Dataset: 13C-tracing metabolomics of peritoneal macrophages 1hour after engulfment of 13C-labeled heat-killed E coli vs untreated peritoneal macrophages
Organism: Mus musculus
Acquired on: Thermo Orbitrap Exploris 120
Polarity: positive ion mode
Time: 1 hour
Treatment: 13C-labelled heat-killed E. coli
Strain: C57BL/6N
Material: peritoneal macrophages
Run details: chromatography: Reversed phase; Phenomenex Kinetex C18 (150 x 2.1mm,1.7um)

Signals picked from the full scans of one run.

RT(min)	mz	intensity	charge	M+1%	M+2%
0.03	100.510	9.2e5	-	-	-
0.03	89.008	1.9e5	-	-	-
0.04	102.034	7.0e5	-	-	-
0.05	98.014	5.2e5	-	-	-
0.07	101.012	5.9e4	-	-	-
0.09	91.028	1.7e5	-	-	-
0.09	485.812	6.8e4	-	-	-
0.11	184.986	4.4e5	-	-	-
0.12	81.521	1.2e6	-	-	-
0.19	101.012	6.5e4	-	-	-
0.20	100.510	9.2e5	-	-	-
0.21	82.537	1.2e6	-	-	-
0.25	82.537	1.2e6	-	-	-
0.25	100.510	9.5e5	-	-	-
0.25	117.960	7.5e4	-	-	-
0.25	149.956	7.3e4	-	-	-
0.25	101.012	5.9e4	-	-	-
0.26	83.038	1.1e5	-	-	-
0.27	282.910	1.4e5	-	-	-
0.29	81.521	1.3e6	-	-	-
0.29	91.505	1.3e5	-	-	-
0.30	82.537	1.3e6	-	-	-
0.32	128.951	6.1e4	-	-	-
0.33	100.510	8.8e5	-	-	-
0.33	241.884	9.6e4	-	-	-
0.34	81.521	1.2e6	-	-	-
0.36	81.521	1.2e6	-	-	-
0.36	97.515	4.5e5	-	-	-
0.38	101.012	5.8e4	-	-	-
0.38	81.521	1.3e6	-	-	-
0.39	176.972	6.5e5	-	-	-
0.39	110.522	1.4e5	-	-	-
0.40	199.988	3.0e5	1	6	-
0.40	201.008	8.8e4	-	-	-
0.41	184.961	6.0e4	-	-	-
0.42	303.884	7.6e4	-	-	-
0.42	171.993	3.9e5	-	-	-
0.42	156.966	1.6e5	-	-	-
0.43	82.537	1.3e6	-	-	-
0.43	81.521	1.2e6	-	-	-
0.45	204.967	1.2e5	-	-	-
0.46	254.949	7.3e4	-	-	-
0.47	236.939	1.3e5	-	-	-
0.47	159.962	6.0e4	-	-	-
0.48	100.510	8.1e5	-	-	-
0.48	259.894	7.7e4	-	-	-
0.48	130.967	2.5e5	-	-	-
0.49	159.965	8.6e4	-	-	-
0.50	148.977	2.9e5	-	-	-
0.50	114.972	1.9e5	-	-	-
0.52	186.956	8.9e5	-	-	-
0.53	205.438	1.5e5	3	22	-
0.53	82.022	1.1e5	-	-	-
0.53	74.031	8.0e4	-	-	-
0.54	84.960	1.2e5	-	-	-
0.54	95.044	1.0e6	-	-	-
0.54	184.986	4.8e5	-	-	-
0.54	152.111	1.9e5	-	-	-
0.54	138.108	1.9e5	-	-	-
0.55	74.531	8.8e5	-	-	-
0.55	94.547	5.8e5	-	-	-
0.55	74.032	5.4e5	-	-	-
0.55	100.025	4.3e5	1	13	21
0.55	250.960	2.0e5	1	22	-
0.55	103.552	1.7e5	-	-	-
0.55	82.014	1.7e5	-	-	-
0.55	90.028	1.5e5	-	-	-
0.55	79.519	1.4e5	-	-	-
0.55	225.911	1.2e5	-	-	-
0.55	227.944	1.1e5	-	-	-
0.55	149.597	1.1e5	-	-	-
0.55	97.534	1.1e5	-	-	-
0.55	103.053	8.3e4	-	-	-
0.55	211.984	7.8e4	-	-	-
0.55	214.918	7.4e4	-	-	-
0.55	265.903	7.2e4	-	-	-
0.55	71.531	6.6e4	-	-	-
0.55	123.040	1.3e6	1	11	15
0.55	110.009	1.1e6	1	15	14
0.55	110.542	9.3e5	-	-	-
0.55	102.553	9.1e5	-	-	-
0.55	94.546	9.1e5	-	-	-
0.55	112.087	8.3e5	-	-	-
0.55	239.967	6.3e5	1	11	15
0.55	82.022	5.8e5	-	-	-
0.55	84.960	5.5e5	-	-	-
0.55	242.000	5.3e5	1	19	31
0.55	91.543	5.1e5	-	-	-
0.55	257.977	4.6e5	1	10	-
0.55	102.536	4.4e5	-	-	-
0.55	169.046	4.3e5	-	-	-
0.55	265.016	2.9e5	-	-	-
0.55	74.033	2.6e5	-	-	-
0.55	146.030	2.5e5	-	-	-
0.55	79.520	2.5e5	-	-	-
0.55	84.038	2.4e5	-	-	-
0.55	104.542	2.4e5	-	-	-
0.55	235.000	2.1e5	-	-	-
0.55	185.023	1.7e5	-	-	-
0.55	216.951	1.7e5	-	-	-
0.55	104.031	1.4e5	-	-	-
0.55	156.593	1.4e5	-	-	-
0.55	234.961	1.1e5	-	-	-
0.55	92.043	1.1e5	-	-	-
0.55	72.009	1.0e5	-	-	-
0.55	127.003	1.0e5	-	-	-
0.55	118.035	1.0e5	-	-	-
0.55	266.938	9.8e4	-	-	-
0.55	250.612	9.7e4	-	-	-
0.55	136.008	9.7e4	-	-	-
0.55	147.516	9.4e4	-	-	-
0.55	253.011	8.9e4	-	-	-
0.55	280.993	8.9e4	-	-	-
0.55	184.028	8.8e4	-	-	-
0.55	142.590	8.6e4	-	-	-
0.55	168.051	8.1e4	-	-	-
0.55	325.964	7.4e4	-	-	-
0.55	170.041	6.9e4	-	-	-
0.55	119.547	6.7e4	-	-	-
0.55	147.990	6.0e4	-	-	-
0.55	187.960	5.8e4	-	-	-
0.56	152.036	6.8e5	1	10	9
0.56	111.039	4.7e5	-	-	-
0.56	97.992	4.7e5	-	-	-
0.56	99.034	3.6e5	-	-	-
0.56	72.028	3.0e5	-	-	-
0.56	129.020	2.7e5	-	-	-
0.56	100.033	2.6e5	-	-	-
0.56	255.944	2.5e5	-	-	-
0.56	141.051	2.4e5	-	-	-
0.56	71.529	2.2e5	-	-	-
0.56	271.917	1.7e5	-	-	-
0.56	91.524	1.5e5	-	-	-
0.56	162.007	1.5e5	-	-	-
0.56	243.922	1.5e5	-	-	-
0.56	232.928	1.4e5	-	-	-
0.56	166.114	1.4e5	-	-	-
0.56	139.018	1.4e5	-	-	-
0.56	244.947	1.3e5	-	-	-
0.56	96.553	1.3e5	-	-	-
0.56	255.939	1.1e5	-	-	-
0.56	132.077	1.1e5	-	-	-
0.56	81.014	1.1e5	-	-	-
0.56	111.549	1.1e5	-	-	-
0.56	260.924	1.0e5	-	-	-
0.56	92.541	9.9e4	-	-	-
0.56	282.491	9.8e4	-	-	-
0.56	273.955	9.4e4	-	-	-
0.56	266.016	9.0e4	-	-	-
0.56	102.970	8.5e4	-	-	-
0.56	95.546	8.5e4	-	-	-
0.56	248.900	8.1e4	-	-	-
0.56	307.653	8.0e4	-	-	-
0.56	103.051	7.8e4	-	-	-
0.56	171.006	7.3e4	-	-	-
0.56	111.043	7.3e4	-	-	-
0.56	171.043	6.5e4	-	-	-
0.56	93.034	6.4e4	-	-	-
0.56	150.807	6.2e4	-	-	-
0.56	204.134	8.1e5	1	7	-
0.56	109.579	7.9e5	-	-	-
0.56	102.571	7.1e5	-	-	-
0.56	218.150	7.0e5	1	11	-
0.56	117.576	5.6e5	-	-	-
0.56	258.145	5.1e5	-	-	-
0.56	234.145	5.1e5	-	-	-
0.56	138.089	3.7e5	-	-	-
0.56	275.171	3.2e5	-	-	-
0.56	115.579	2.7e5	-	-	-
0.56	248.160	2.7e5	-	-	-
0.56	131.579	2.3e5	-	-	-
0.56	70.514	2.1e5	-	-	-
0.56	232.140	2.1e5	-	-	-
0.56	395.130	2.0e5	-	-	-
0.56	89.108	2.0e5	-	-	-
0.56	206.119	1.8e5	-	-	-
0.56	108.571	1.6e5	-	-	-
0.56	138.581	1.5e5	-	-	-
0.56	229.099	1.5e5	3	42	-
0.56	213.098	1.3e5	-	-	-
0.56	129.594	1.3e5	-	-	-
0.56	261.156	1.3e5	-	-	-
0.56	244.129	9.1e4	-	-	-
0.56	101.528	8.7e4	-	-	-
0.56	93.121	7.3e4	-	-	-
0.56	145.000	6.9e4	-	-	-
0.57	116.071	8.5e5	-	-	-
0.57	163.084	8.3e5	-	-	-
0.57	138.114	8.1e5	-	-	-
0.57	325.161	4.7e5	-	-	-
0.57	115.087	4.0e5	-	-	-
0.57	262.151	3.9e5	-	-	-
0.57	122.587	3.8e5	-	-	-
0.57	163.108	3.4e5	-	-	-
0.57	146.165	2.7e5	-	-	-
0.57	152.130	2.5e5	-	-	-
0.57	124.584	2.5e5	-	-	-
0.57	298.097	2.2e5	-	-	-
0.57	136.106	2.1e5	-	-	-
0.57	121.088	1.8e5	-	-	-
0.57	276.155	1.7e5	-	-	-
0.57	257.125	1.6e5	-	-	-
0.57	122.058	1.6e5	-	-	-
0.57	276.167	1.5e5	-	-	-
0.57	123.582	1.5e5	-	-	-
0.57	170.092	1.5e5	-	-	-
0.57	270.120	1.5e5	-	-	-
0.57	129.102	1.4e5	-	-	-
0.57	149.953	1.2e5	-	-	-
0.57	143.579	1.1e5	-	-	-
0.57	114.061	1.1e5	-	-	-
0.57	150.123	9.5e4	-	-	-
0.57	244.166	7.9e4	-	-	-
0.57	162.097	3.7e5	-	-	-
0.57	289.162	8.7e4	-	-	-
0.57	288.922	1.1e6	-	-	-
0.57	272.944	1.1e6	-	-	-
0.57	220.935	1.1e6	-	-	-
0.57	169.095	1.1e6	-	-	-
0.57	356.910	6.2e5	-	-	-
0.57	340.932	6.1e5	-	-	-
0.57	204.957	5.7e5	-	-	-
0.57	424.897	5.3e5	-	-	-
0.57	155.079	4.2e5	-	-	-
0.57	476.907	4.1e5	-	-	-
0.57	304.895	3.2e5	-	-	-
0.57	136.146	2.8e5	-	-	-
0.57	152.947	2.7e5	-	-	-
0.57	131.129	2.3e5	-	-	-
0.57	246.156	2.2e5	-	-	-
0.57	372.882	1.7e5	-	-	-
0.57	263.146	1.5e5	-	-	-
0.57	245.186	1.4e5	-	-	-
0.57	226.208	1.0e5	-	-	-
0.57	253.910	8.3e4	-	-	-
0.58	177.061	1.1e6	-	-	-
0.58	327.052	8.9e5	-	-	-
0.58	313.036	6.4e5	-	-	-
0.58	408.919	5.2e5	-	-	-
0.58	531.014	5.1e5	-	-	-
0.58	259.064	5.1e5	-	-	-
0.58	463.026	4.7e5	-	-	-
0.58	395.039	4.4e5	-	-	-
0.58	492.884	3.8e5	-	-	-
0.58	560.872	3.5e5	-	-	-
0.58	666.989	3.4e5	-	-	-
0.58	200.041	3.4e5	-	-	-
0.58	544.894	3.3e5	-	-	-
0.58	245.048	2.9e5	-	-	-
0.58	381.023	2.8e5	-	-	-
0.58	612.882	2.7e5	-	-	-
0.58	734.977	2.7e5	-	-	-
0.58	628.859	2.7e5	-	-	-
0.58	197.097	2.5e5	-	-	-
0.58	680.869	2.4e5	-	-	-
0.58	182.078	2.4e5	-	-	-
0.58	696.846	2.4e5	-	-	-
0.58	733.849	2.2e5	-	-	-
0.58	72.081	2.1e5	-	-	-
0.58	699.855	2.0e5	-	-	-
0.58	764.834	2.0e5	-	-	-
0.58	440.870	1.8e5	-	-	-
0.58	333.072	1.8e5	-	-	-
0.58	802.964	1.8e5	-	-	-
0.58	616.939	1.7e5	-	-	-
0.58	748.857	1.6e5	-	-	-
0.58	835.830	1.5e5	-	-	-
0.58	508.857	1.5e5	-	-	-
0.58	816.845	1.4e5	-	-	-
0.58	576.845	1.3e5	-	-	-
0.58	832.822	1.3e5	-	-	-
0.58	298.187	1.2e5	-	-	-
0.58	318.053	1.2e5	-	-	-
0.58	644.833	1.2e5	-	-	-
0.58	240.132	1.2e5	-	-	-
0.58	801.836	1.1e5	-	-	-
0.58	265.084	1.1e5	-	-	-
0.58	207.051	1.1e5	-	-	-
0.58	237.199	1.1e5	-	-	-
0.58	401.059	9.9e4	-	-	-
0.58	900.809	8.9e4	-	-	-
0.58	184.079	8.7e4	-	-	-
0.58	160.096	8.5e4	-	-	-
0.58	179.132	7.8e4	-	-	-
0.58	306.895	7.0e4	-	-	-
0.58	425.215	1.2e6	-	-	-
0.58	219.083	4.4e5	-	-	-
0.58	181.139	4.0e5	-	-	-
0.58	599.002	4.0e5	-	-	-
0.58	873.334	3.7e5	-	-	-
0.58	178.059	3.6e5	-	-	-
0.58	516.998	2.9e5	-	-	-
0.58	449.011	2.7e5	-	-	-
0.58	584.986	2.6e5	-	-	-
0.58	161.128	2.3e5	-	-	-
0.58	652.973	2.1e5	-	-	-
0.58	246.181	1.8e5	-	-	-
0.58	198.190	1.7e5	-	-	-
0.58	720.961	1.7e5	-	-	-
0.58	760.901	1.6e5	-	-	-
0.58	775.829	1.5e5	-	-	-
0.58	711.912	1.4e5	-	-	-
0.58	741.836	1.2e5	-	-	-
0.58	726.907	1.2e5	-	-	-
0.58	794.895	1.2e5	-	-	-
0.58	707.841	1.2e5	-	-	-
0.58	491.033	1.1e5	-	-	-
0.58	268.028	1.1e5	-	-	-
0.58	180.136	1.1e5	-	-	-
0.58	843.816	1.1e5	-	-	-
0.58	206.061	1.0e5	-	-	-
0.58	185.115	8.4e4	-	-	-
0.58	471.991	8.2e4	-	-	-
0.59	880.820	1.3e6	-	-	-
0.59	642.863	1.2e6	1	18	-
0.59	752.831	1.2e6	1	17	-
0.59	600.882	1.2e6	-	-	-
0.59	846.826	1.2e6	1	24	-
0.59	922.800	1.1e6	1	24	-
0.59	872.833	1.1e6	-	-	-
0.59	106.951	1.0e6	-	-	-
0.59	914.813	8.9e5	1	22	-
0.59	684.844	8.0e5	1	25	-
0.59	820.819	7.3e5	-	-	-
0.59	974.814	7.3e5	-	-	-
0.59	608.869	7.0e5	-	-	-
0.59	462.862	6.9e5	-	-	-
0.59	948.807	6.7e5	-	-	-
0.59	703.365	6.2e5	-	-	-
0.59	394.874	6.0e5	-	-	-
0.59	940.820	6.0e5	-	-	-
0.59	737.359	5.9e5	-	-	-
0.59	888.806	5.7e5	-	-	-
0.59	669.372	5.6e5	-	-	-
0.59	70.542	5.2e5	-	-	-
0.59	805.347	4.8e5	-	-	-
0.59	78.096	4.7e5	-	-	-
0.59	779.340	4.7e5	-	-	-
0.59	711.352	4.7e5	2	74	-
0.59	734.812	4.7e5	-	-	-
0.59	813.334	4.6e5	-	-	-
0.59	745.346	4.5e5	2	83	-
0.59	847.327	4.5e5	2	63	-
0.59	771.353	4.5e5	-	-	-
0.59	677.358	4.4e5	2	77	-
0.59	956.794	4.2e5	-	-	-
0.59	635.378	3.9e5	-	-	-
0.59	666.824	3.8e5	-	-	-
0.59	197.101	3.7e5	-	-	-
0.59	365.193	3.6e5	-	-	-
0.59	85.651	3.5e5	-	-	-
0.59	802.800	3.5e5	-	-	-
0.59	794.813	3.4e5	-	-	-
0.59	881.321	3.3e5	-	-	-
0.59	862.799	2.7e5	-	-	-
0.59	265.112	2.6e5	-	-	-
0.59	658.837	2.2e5	-	-	-
0.59	287.070	1.7e5	-	-	-
0.59	140.068	1.6e5	-	-	-
0.59	355.058	1.6e5	-	-	-
0.59	260.197	1.5e5	-	-	-
0.59	336.016	1.5e5	-	-	-
0.59	609.371	1.4e5	-	-	-
0.59	559.020	1.4e5	-	-	-
0.59	609.931	1.3e5	-	-	-
0.59	160.968	1.2e5	-	-	-
0.59	293.209	1.1e5	-	-	-
0.59	627.008	1.0e5	-	-	-
0.59	779.901	1.0e5	-	-	-
0.59	479.000	8.8e4	-	-	-
0.59	847.887	8.5e4	-	-	-
0.59	305.245	7.4e4	-	-	-
0.59	193.035	7.0e4	-	-	-
0.59	258.899	9.9e5	-	-	-
0.59	487.032	7.4e5	-	-	-
0.59	122.925	4.9e5	-	-	-
0.59	530.849	4.7e5	-	-	-
0.59	598.837	3.8e5	-	-	-
0.59	726.825	3.8e5	-	-	-
0.59	123.594	3.5e5	-	-	-
0.59	326.887	3.5e5	-	-	-
0.59	870.787	3.1e5	-	-	-
0.59	190.912	2.6e5	-	-	-
0.59	441.189	2.4e5	-	-	-
0.59	268.163	9.4e4	-	-	-
0.59	193.131	9.0e4	-	-	-
0.60	144.063	1.2e6	-	-	-
0.60	419.045	1.1e6	-	-	-
0.60	122.081	1.0e6	-	-	-
0.60	624.847	8.1e5	-	-	-
0.60	692.833	7.6e5	-	-	-
0.60	277.062	7.0e5	-	-	-
0.60	299.044	5.6e5	-	-	-
0.60	426.218	2.6e5	-	-	-
0.60	275.960	2.2e5	-	-	-
0.60	177.025	8.3e5	-	-	-
0.60	206.055	7.0e5	-	-	-
0.60	150.014	6.1e5	-	-	-
0.60	341.028	5.2e5	-	-	-
0.60	155.043	4.9e5	-	-	-
